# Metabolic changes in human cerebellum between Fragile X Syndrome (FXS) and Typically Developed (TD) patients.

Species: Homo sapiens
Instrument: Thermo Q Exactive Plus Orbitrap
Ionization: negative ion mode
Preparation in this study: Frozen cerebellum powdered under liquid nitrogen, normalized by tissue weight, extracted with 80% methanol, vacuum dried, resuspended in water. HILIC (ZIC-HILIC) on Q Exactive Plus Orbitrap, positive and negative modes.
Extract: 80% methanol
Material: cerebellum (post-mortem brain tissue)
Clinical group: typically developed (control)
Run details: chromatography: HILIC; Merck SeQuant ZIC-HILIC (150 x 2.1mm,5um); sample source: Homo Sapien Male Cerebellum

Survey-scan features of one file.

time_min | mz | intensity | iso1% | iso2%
6.11 | 131.035 | 7.3e4 | - | -
6.11 | 121.051 | 4.4e4 | - | -
6.11 | 116.923 | 3.7e4 | - | -
6.11 | 338.019 | 3.7e4 | - | -
6.11 | 202.073 | 3.5e4 | - | -
6.11 | 213.089 | 3.2e4 | - | -
6.11 | 200.094 | 2.9e4 | - | -
6.11 | 190.073 | 2.5e4 | - | -
6.11 | 244.906 | 2.5e4 | - | -
6.11 | 220.887 | 2.2e4 | - | -
6.11 | 210.078 | 2.1e4 | - | -
6.13 | 76.969 | 7.2e4 | - | -
6.13 | 200.894 | 3.4e4 | - | -
6.13 | 185.021 | 3.4e4 | - | -
6.13 | 190.858 | 3.1e4 | - | -
6.13 | 122.024 | 2.6e4 | - | -
6.13 | 302.022 | 2.5e4 | - | -
6.13 | 126.055 | 2.2e4 | - | -
6.13 | 221.066 | 2.1e4 | - | -
6.13 | 115.050 | 2.0e4 | - | -
6.16 | 100.984 | 1.4e5 | - | -
6.16 | 143.915 | 1.3e5 | - | -
6.16 | 122.966 | 3.7e4 | - | -
6.16 | 116.931 | 3.7e4 | - | -
6.16 | 262.987 | 2.8e4 | - | -
6.16 | 240.887 | 2.1e4 | - | -
6.18 | 118.926 | 1.4e5 | - | -
6.18 | 150.041 | 1.3e5 | - | -
6.18 | 158.045 | 2.6e4 | - | -
6.18 | 139.006 | 2.4e4 | - | -
6.18 | 217.854 | 2.0e4 | - | -
6.20 | 92.928 | 1.0e5 | - | -
6.20 | 189.087 | 4.4e4 | - | -
6.20 | 136.050 | 4.2e4 | - | -
6.20 | 127.039 | 2.1e4 | - | -
6.23 | 111.055 | 2.7e4 | - | -
6.23 | 107.024 | 2.3e4 | - | -
6.23 | 93.016 | 2.1e4 | - | -
6.25 | 243.062 | 1.3e5 | 11 | -
6.25 | 116.923 | 4.0e4 | - | -
6.25 | 172.023 | 3.6e4 | - | -
6.25 | 149.033 | 3.2e4 | - | -
6.25 | 136.918 | 3.0e4 | - | -
6.25 | 125.034 | 2.8e4 | - | -
6.25 | 213.143 | 2.3e4 | - | -
6.28 | 165.076 | 5.4e4 | - | -
6.28 | 156.066 | 2.1e4 | - | -
6.30 | 116.070 | 1.3e5 | - | -
6.30 | 185.092 | 5.2e4 | - | -
6.30 | 121.051 | 4.9e4 | - | -
6.30 | 214.071 | 2.1e4 | - | -
6.33 | 224.956 | 2.3e4 | - | -
6.35 | 188.981 | 3.9e4 | - | -
6.35 | 135.030 | 2.4e4 | - | -
6.35 | 165.004 | 2.3e4 | - | -
6.37 | 213.000 | 4.2e4 | - | -
6.37 | 116.923 | 3.5e4 | - | -
6.37 | 252.950 | 3.4e4 | - | -
6.37 | 303.060 | 3.3e4 | - | -
6.37 | 286.025 | 3.2e4 | - | -
6.37 | 97.028 | 3.1e4 | - | -
6.37 | 362.114 | 3.1e4 | 23 | -
6.37 | 147.027 | 2.4e4 | - | -
6.37 | 99.044 | 2.4e4 | - | -
6.37 | 250.037 | 2.2e4 | - | -
6.38 | 251.951 | 8.7e4 | 21 | -
6.38 | 248.957 | 5.7e4 | - | -
6.38 | 228.974 | 2.3e4 | - | -
6.40 | 173.007 | 1.4e5 | - | -
6.40 | 191.019 | 8.3e4 | - | -
6.40 | 152.022 | 7.3e4 | - | -
6.40 | 325.042 | 6.3e4 | 10 | -
6.40 | 290.944 | 5.4e4 | 14 | -
6.40 | 116.932 | 3.8e4 | - | -
6.40 | 463.203 | 2.3e4 | 35 | -
6.42 | 268.962 | 4.0e4 | - | -
6.43 | 236.004 | 1.2e5 | - | -
6.45 | 145.050 | 1.7e5 | - | -
6.45 | 91.029 | 1.2e5 | - | -
6.45 | 148.051 | 9.2e4 | - | -
6.45 | 120.055 | 8.2e4 | - | -
6.45 | 92.024 | 8.0e4 | - | -
6.45 | 136.051 | 7.6e4 | - | -
6.45 | 131.034 | 6.8e4 | - | -
6.45 | 134.035 | 6.7e4 | - | -
6.45 | 121.051 | 6.1e4 | - | -
6.45 | 150.066 | 6.0e4 | - | -
6.45 | 186.078 | 5.8e4 | - | -
6.45 | 124.050 | 5.4e4 | - | -
6.45 | 108.019 | 5.3e4 | - | -
6.45 | 107.024 | 5.0e4 | - | -
6.45 | 111.055 | 4.2e4 | - | -
6.45 | 105.045 | 4.1e4 | - | -
6.45 | 189.077 | 4.0e4 | - | -
6.45 | 147.067 | 3.6e4 | - | -
6.45 | 198.078 | 3.5e4 | - | -
6.45 | 125.034 | 3.3e4 | - | -
6.45 | 184.061 | 2.6e4 | - | -
6.45 | 224.946 | 2.5e4 | - | -
6.45 | 166.061 | 2.4e4 | - | -
6.45 | 207.138 | 2.3e4 | - | -
6.45 | 477.218 | 2.3e4 | - | -
6.45 | 225.089 | 2.3e4 | - | -
6.45 | 184.133 | 2.1e4 | - | -
6.47 | 296.074 | 2.5e4 | - | -
6.50 | 100.932 | 8.1e4 | - | -
6.50 | 215.997 | 4.4e4 | - | -
6.50 | 190.001 | 4.2e4 | - | -
6.50 | 233.992 | 4.2e4 | - | -
6.50 | 182.854 | 2.6e4 | - | -
6.50 | 188.939 | 2.2e4 | - | -
6.50 | 174.977 | 2.1e4 | - | -
6.50 | 172.006 | 2.0e4 | - | -
6.52 | 173.056 | 3.4e4 | - | -
6.52 | 116.923 | 3.1e4 | - | -
6.55 | 252.921 | 4.4e4 | - | -
6.55 | 155.070 | 3.0e4 | - | -
6.55 | 162.913 | 2.6e4 | - | -
6.55 | 190.858 | 2.1e4 | - | -
6.57 | 92.928 | 1.1e5 | - | -
6.57 | 154.883 | 2.5e4 | - | -
6.57 | 215.103 | 2.3e4 | - | -
6.59 | 116.923 | 3.6e4 | - | -
6.59 | 109.076 | 3.4e4 | - | -
6.59 | 194.876 | 3.0e4 | - | -
6.62 | 100.984 | 1.5e5 | - | -
6.62 | 214.898 | 3.3e4 | - | -
6.62 | 200.173 | 2.5e4 | - | -
6.62 | 258.182 | 2.4e4 | 10 | -
6.64 | 144.915 | 2.4e4 | - | -
6.64 | 240.887 | 2.1e4 | - | -
6.67 | 204.913 | 4.0e4 | - | -
6.67 | 196.903 | 3.4e4 | - | -
6.67 | 156.066 | 2.2e4 | - | -
6.69 | 143.915 | 1.4e5 | - | -
6.69 | 99.924 | 1.0e5 | - | -
6.69 | 138.019 | 2.6e4 | - | -
6.69 | 99.044 | 2.3e4 | - | -
6.69 | 207.139 | 2.0e4 | - | -
6.72 | 91.029 | 4.4e4 | - | -
6.72 | 219.098 | 3.1e4 | - | -
6.72 | 172.105 | 3.0e4 | - | -
6.72 | 150.001 | 2.3e4 | - | -
6.72 | 162.066 | 2.1e4 | - | -
6.72 | 231.976 | 4.0e4 | - | -
6.74 | 148.051 | 5.7e4 | - | -
6.74 | 121.051 | 4.0e4 | - | -
6.74 | 118.040 | 3.9e4 | - | -
6.74 | 107.043 | 3.4e4 | - | -
6.74 | 133.051 | 3.3e4 | - | -
6.74 | 186.078 | 3.2e4 | - | -
6.74 | 187.061 | 2.5e4 | - | -
6.74 | 285.039 | 2.5e4 | - | -
6.76 | 100.932 | 7.4e4 | - | -
6.76 | 279.099 | 3.2e4 | - | -
6.76 | 269.024 | 3.1e4 | - | -
6.76 | 100.003 | 2.7e4 | - | -
6.76 | 197.154 | 2.0e4 | - | -
6.79 | 245.114 | 1.1e5 | 9 | -
6.79 | 145.050 | 7.5e4 | - | -
6.79 | 145.061 | 3.4e4 | - | -
6.79 | 351.050 | 2.3e4 | - | -
6.79 | 82.960 | 2.2e4 | - | -
6.81 | 107.035 | 1.8e5 | - | -
6.81 | 179.055 | 1.3e5 | - | -
6.81 | 187.108 | 5.7e4 | - | -
6.81 | 91.029 | 5.0e4 | - | -
6.81 | 219.991 | 4.0e4 | - | -
6.81 | 227.103 | 3.9e4 | - | -
6.81 | 136.051 | 3.9e4 | - | -
6.81 | 265.044 | 3.7e4 | - | -
6.81 | 122.032 | 2.3e4 | - | -
6.84 | 105.018 | 1.5e5 | - | -
6.84 | 391.155 | 6.4e4 | 17 | -
6.84 | 242.041 | 5.2e4 | 17 | -
6.84 | 273.076 | 2.8e4 | - | -
6.84 | 272.883 | 2.8e4 | - | -
6.84 | 255.992 | 2.4e4 | - | -
6.84 | 184.061 | 2.4e4 | - | -
6.84 | 126.055 | 2.3e4 | - | -
6.84 | 173.042 | 2.2e4 | - | -
6.84 | 110.975 | 2.1e4 | - | -
6.84 | 163.039 | 2.1e4 | - | -
6.84 | 308.013 | 2.1e4 | - | -
6.84 | 297.977 | 3.8e4 | 19 | -
6.84 | 405.105 | 2.4e4 | 33 | -
6.84 | 404.105 | 2.1e4 | - | -
6.86 | 202.048 | 1.8e5 | 13 | -
6.86 | 254.015 | 1.6e5 | - | -
6.86 | 218.022 | 6.6e4 | - | -
6.86 | 253.997 | 6.3e4 | - | -
6.86 | 149.044 | 5.6e4 | - | -
6.86 | 383.123 | 4.0e4 | 25 | -
6.86 | 258.015 | 3.8e4 | 8 | -
6.86 | 279.992 | 3.8e4 | - | -
6.86 | 297.987 | 3.4e4 | - | -
6.86 | 217.991 | 3.4e4 | - | -
6.86 | 199.097 | 3.0e4 | - | -
6.86 | 233.983 | 2.6e4 | - | -
6.86 | 139.006 | 2.4e4 | - | -
6.86 | 136.996 | 2.1e4 | - | -
6.86 | 251.986 | 2.1e4 | - | -
6.89 | 140.071 | 4.8e4 | - | -
6.89 | 319.984 | 3.0e4 | - | -
6.89 | 214.056 | 2.9e4 | - | -
6.89 | 319.969 | 2.7e4 | - | -
6.89 | 116.924 | 2.5e4 | - | -
6.89 | 106.917 | 2.2e4 | - | -
6.89 | 152.071 | 2.0e4 | - | -
6.91 | 116.931 | 3.6e4 | - | -
6.91 | 259.130 | 2.9e4 | - | -
6.91 | 74.989 | 2.1e4 | - | -
6.93 | 152.923 | 4.0e4 | - | -
6.96 | 283.069 | 4.6e4 | 20 | -
6.96 | 91.029 | 3.7e4 | - | -
6.96 | 216.099 | 3.4e4 | - | -
6.96 | 122.024 | 2.8e4 | - | -
6.96 | 124.000 | 2.1e4 | - | -
6.98 | 195.905 | 1.3e5 | - | -
6.98 | 160.948 | 3.8e4 | - | -
6.98 | 228.099 | 3.0e4 | - | -
7.01 | 175.072 | 5.3e4 | - | -
7.03 | 123.044 | 9.0e4 | - | -
7.03 | 239.871 | 7.3e4 | - | -
7.03 | 116.923 | 3.6e4 | - | -
7.03 | 194.876 | 2.5e4 | - | -
7.03 | 74.992 | 2.5e4 | - | -
7.03 | 182.864 | 2.4e4 | - | -
7.03 | 101.034 | 2.2e4 | - | -
7.03 | 141.055 | 2.0e4 | - | -
7.06 | 206.046 | 6.8e4 | - | -
7.06 | 162.959 | 3.2e4 | - | -
7.06 | 101.980 | 2.7e4 | - | -
7.06 | 214.898 | 2.5e4 | - | -
7.06 | 256.862 | 2.1e4 | - | -
7.08 | 283.078 | 1.7e5 | - | -
7.08 | 116.923 | 3.6e4 | - | -
7.09 | 338.019 | 3.1e4 | - | -
7.11 | 204.913 | 4.7e4 | - | -
7.11 | 240.887 | 3.3e4 | - | -
7.13 | 132.056 | 1.7e5 | - | -
7.13 | 148.051 | 6.2e4 | - | -
7.13 | 147.067 | 4.2e4 | - | -
7.13 | 118.040 | 3.9e4 | - | -
7.13 | 198.078 | 3.2e4 | - | -
7.13 | 124.050 | 3.2e4 | - | -
7.13 | 97.039 | 2.6e4 | - | -
7.13 | 93.017 | 2.4e4 | - | -
7.13 | 201.113 | 2.4e4 | - | -
7.13 | 201.077 | 2.2e4 | - | -
7.13 | 284.082 | 2.1e4 | - | -
7.13 | 202.890 | 2.1e4 | - | -
7.13 | 138.019 | 2.0e4 | - | -
7.15 | 91.029 | 6.3e4 | - | -
7.15 | 92.024 | 5.5e4 | - | -
7.15 | 150.066 | 5.4e4 | - | -
7.15 | 105.045 | 4.6e4 | - | -
7.15 | 122.035 | 4.5e4 | - | -
7.15 | 130.040 | 4.3e4 | - | -
7.15 | 133.051 | 4.1e4 | - | -
7.15 | 134.035 | 4.1e4 | - | -
7.15 | 144.974 | 4.0e4 | - | -
7.15 | 136.918 | 3.7e4 | - | -
7.15 | 175.062 | 3.3e4 | - | -
7.15 | 121.051 | 3.2e4 | - | -
7.15 | 144.056 | 2.6e4 | - | -
7.15 | 125.034 | 2.6e4 | - | -
7.15 | 107.024 | 2.2e4 | - | -
7.15 | 108.019 | 2.0e4 | - | -
7.16 | 222.098 | 8.7e4 | - | -
7.18 | 205.082 | 5.7e4 | - | -
7.18 | 186.078 | 4.4e4 | - | -
7.18 | 116.932 | 4.1e4 | - | -
7.18 | 234.955 | 3.9e4 | - | -
7.18 | 217.952 | 3.6e4 | - | -
7.18 | 287.052 | 3.0e4 | - | -
7.18 | 187.061 | 2.6e4 | - | -
7.18 | 162.066 | 2.4e4 | - | -
7.18 | 146.071 | 2.2e4 | - | -
7.18 | 177.077 | 2.2e4 | - | -
7.18 | 220.007 | 5.6e4 | - | -
7.20 | 123.044 | 1.1e5 | - | -
7.20 | 101.023 | 1.0e5 | - | -
7.20 | 242.052 | 8.0e4 | - | -
7.20 | 143.034 | 2.5e4 | - | -
7.20 | 246.110 | 2.1e4 | - | -
7.20 | 207.138 | 2.0e4 | - | -
7.23 | 107.035 | 1.5e5 | - | -
7.23 | 383.115 | 1.5e5 | 18 | -
7.23 | 278.982 | 7.9e4 | 12 | -
7.23 | 116.923 | 3.5e4 | - | -
7.23 | 241.094 | 2.3e4 | - | -
7.23 | 183.102 | 2.2e4 | - | -
7.25 | 166.012 | 4.6e4 | - | -
7.25 | 171.077 | 4.2e4 | - | -
7.25 | 169.086 | 3.9e4 | - | -
7.25 | 182.031 | 2.7e4 | - | -
7.25 | 242.115 | 2.5e4 | - | -
7.25 | 164.038 | 2.2e4 | - | -
7.28 | 266.947 | 1.3e5 | 8 | -
7.28 | 302.022 | 2.7e4 | - | -
7.30 | 200.895 | 5.1e4 | - | -
7.30 | 122.966 | 3.5e4 | - | -
7.30 | 216.869 | 3.4e4 | - | -
7.30 | 182.931 | 2.7e4 | - | -
7.30 | 94.925 | 2.5e4 | - | -
7.32 | 211.001 | 4.1e4 | - | -
7.32 | 162.959 | 3.1e4 | - | -
7.32 | 236.005 | 2.9e4 | - | -
7.35 | 133.051 | 2.6e4 | - | -
7.35 | 99.044 | 2.1e4 | - | -
7.37 | 138.909 | 6.1e4 | - | -
7.37 | 156.920 | 5.3e4 | - | -
7.37 | 116.923 | 3.7e4 | - | -
7.40 | 150.066 | 4.6e4 | - | -
7.40 | 344.968 | 4.0e4 | 12 | -
7.40 | 244.167 | 2.8e4 | - | -
7.40 | 193.942 | 2.4e4 | - | -
7.40 | 172.105 | 2.2e4 | - | -
7.40 | 138.940 | 2.2e4 | - | -
7.40 | 267.025 | 2.9e4 | - | -
7.42 | 178.843 | 5.5e4 | - | -
7.42 | 151.039 | 2.7e4 | - | -
7.42 | 201.088 | 2.3e4 | - | -
7.42 | 140.918 | 2.2e4 | - | -
7.45 | 80.915 | 5.8e4 | - | -
7.45 | 119.946 | 5.5e4 | - | -
7.45 | 180.841 | 5.4e4 | - | -
7.45 | 190.858 | 5.0e4 | - | -
7.45 | 78.917 | 4.8e4 | - | -
7.45 | 263.071 | 3.2e4 | - | -
7.45 | 179.055 | 2.1e4 | - | -
7.45 | 346.056 | 2.1e4 | - | -
7.45 | 260.998 | 2.6e4 | - | -
7.47 | 136.896 | 7.7e4 | - | -
7.47 | 134.887 | 7.2e4 | - | -
7.47 | 162.957 | 6.4e4 | - | -
7.47 | 224.013 | 3.4e4 | - | -
7.47 | 123.901 | 2.3e4 | - | -
7.47 | 141.055 | 2.0e4 | - | -
7.47 | 201.113 | 2.0e4 | - | -
7.47 | 664.119 | 1.0e5 | 27 | 7
7.49 | 126.899 | 4.7e4 | - | -
7.49 | 252.055 | 4.0e4 | 24 | -
7.49 | 262.996 | 2.4e4 | - | -
7.49 | 136.996 | 2.2e4 | - | -
7.49 | 241.027 | 2.1e4 | - | -
7.49 | 74.992 | 2.1e4 | - | -
7.52 | 174.839 | 1.8e5 | - | -
7.52 | 315.855 | 9.4e4 | - | -
7.52 | 176.836 | 6.7e4 | - | -
7.52 | 215.032 | 5.3e4 | - | -
7.52 | 248.054 | 5.2e4 | - | -
7.52 | 144.875 | 5.1e4 | - | -
7.52 | 239.030 | 4.9e4 | - | -
7.52 | 108.898 | 3.4e4 | - | -
7.52 | 226.012 | 3.3e4 | - | -
7.52 | 347.880 | 3.1e4 | - | -
7.52 | 145.061 | 3.0e4 | - | -
7.52 | 180.855 | 2.8e4 | - | -
7.52 | 74.961 | 2.6e4 | - | -
7.52 | 173.842 | 2.3e4 | - | -
7.52 | 272.968 | 3.0e4 | - | -
7.54 | 198.808 | 2.0e5 | - | -
7.54 | 172.842 | 1.8e5 | - | -
7.54 | 138.889 | 1.7e5 | - | -
7.54 | 167.833 | 1.5e5 | - | -
7.54 | 202.803 | 1.5e5 | - | -
7.54 | 166.835 | 1.4e5 | - | -
7.54 | 94.924 | 1.4e5 | - | -
7.54 | 157.862 | 1.2e5 | - | -
7.54 | 154.868 | 1.2e5 | - | -
7.54 | 180.859 | 1.1e5 | - | -
7.54 | 144.865 | 1.1e5 | - | -
7.54 | 156.865 | 9.2e4 | - | -
7.54 | 189.861 | 8.4e4 | - | -
7.54 | 174.860 | 8.4e4 | - | -
7.54 | 146.862 | 8.3e4 | - | -
7.54 | 317.852 | 7.4e4 | 28 | 14
7.54 | 168.831 | 6.9e4 | - | -
7.54 | 176.858 | 5.2e4 | - | -
7.54 | 169.833 | 4.6e4 | - | -
7.54 | 182.856 | 4.4e4 | - | -
7.54 | 182.861 | 4.2e4 | - | -
7.54 | 255.822 | 4.0e4 | - | -
7.54 | 179.859 | 3.6e4 | - | -
7.54 | 208.824 | 3.2e4 | - | -
7.54 | 146.872 | 3.0e4 | - | -
7.54 | 263.818 | 2.9e4 | - | -
7.54 | 184.858 | 2.8e4 | - | -
7.54 | 228.803 | 2.8e4 | - | -
7.54 | 231.802 | 2.8e4 | - | -
7.54 | 261.822 | 2.7e4 | - | -
7.54 | 175.839 | 2.6e4 | - | -
7.54 | 232.801 | 2.6e4 | - | -
7.54 | 183.102 | 2.5e4 | - | -
7.54 | 201.801 | 2.4e4 | - | -
7.54 | 204.800 | 2.4e4 | - | -
7.54 | 179.856 | 2.3e4 | - | -
7.54 | 274.965 | 2.2e4 | - | -
